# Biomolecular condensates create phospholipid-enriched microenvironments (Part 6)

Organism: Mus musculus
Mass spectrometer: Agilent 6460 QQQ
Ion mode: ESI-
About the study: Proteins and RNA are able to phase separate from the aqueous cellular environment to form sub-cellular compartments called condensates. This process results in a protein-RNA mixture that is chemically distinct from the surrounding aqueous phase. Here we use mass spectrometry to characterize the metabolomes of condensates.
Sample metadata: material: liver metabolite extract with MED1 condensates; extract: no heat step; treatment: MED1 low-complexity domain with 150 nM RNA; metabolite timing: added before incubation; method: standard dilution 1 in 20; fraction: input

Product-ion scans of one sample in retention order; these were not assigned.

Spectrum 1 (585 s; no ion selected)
241.0000 | 100

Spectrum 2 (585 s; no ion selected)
255.2000 | 100

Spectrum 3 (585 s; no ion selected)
255.2000 | 100

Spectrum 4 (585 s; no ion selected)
255.2000 | 100

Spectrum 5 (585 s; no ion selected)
255.2000 | 100

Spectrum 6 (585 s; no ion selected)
288.2900 | 100

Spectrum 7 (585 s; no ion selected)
241.2000 | 100

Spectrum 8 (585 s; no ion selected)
241.0000 | 100

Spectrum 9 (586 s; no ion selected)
255.2000 | 100

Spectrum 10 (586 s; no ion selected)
255.2000 | 100

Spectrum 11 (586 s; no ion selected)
255.2000 | 100

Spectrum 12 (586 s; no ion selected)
255.2000 | 100

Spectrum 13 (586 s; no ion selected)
288.2900 | 100

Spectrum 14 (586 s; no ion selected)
241.2000 | 100

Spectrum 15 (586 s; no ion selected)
241.0000 | 100

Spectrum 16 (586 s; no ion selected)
255.2000 | 100

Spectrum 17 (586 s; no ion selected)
255.2000 | 100

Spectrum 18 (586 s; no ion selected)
255.2000 | 100

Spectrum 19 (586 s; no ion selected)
255.2000 | 100

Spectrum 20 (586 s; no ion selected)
288.2900 | 100

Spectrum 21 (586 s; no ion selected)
241.2000 | 100

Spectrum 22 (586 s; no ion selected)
241.0000 | 100

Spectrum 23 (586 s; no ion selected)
255.2000 | 100

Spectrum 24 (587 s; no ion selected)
255.2000 | 100

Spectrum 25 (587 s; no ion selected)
255.2000 | 100

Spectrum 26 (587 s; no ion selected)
255.2000 | 100

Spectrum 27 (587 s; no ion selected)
288.2900 | 100

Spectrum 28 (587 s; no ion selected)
241.2000 | 100

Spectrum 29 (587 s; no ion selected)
241.0000 | 100

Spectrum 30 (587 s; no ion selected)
255.2000 | 100
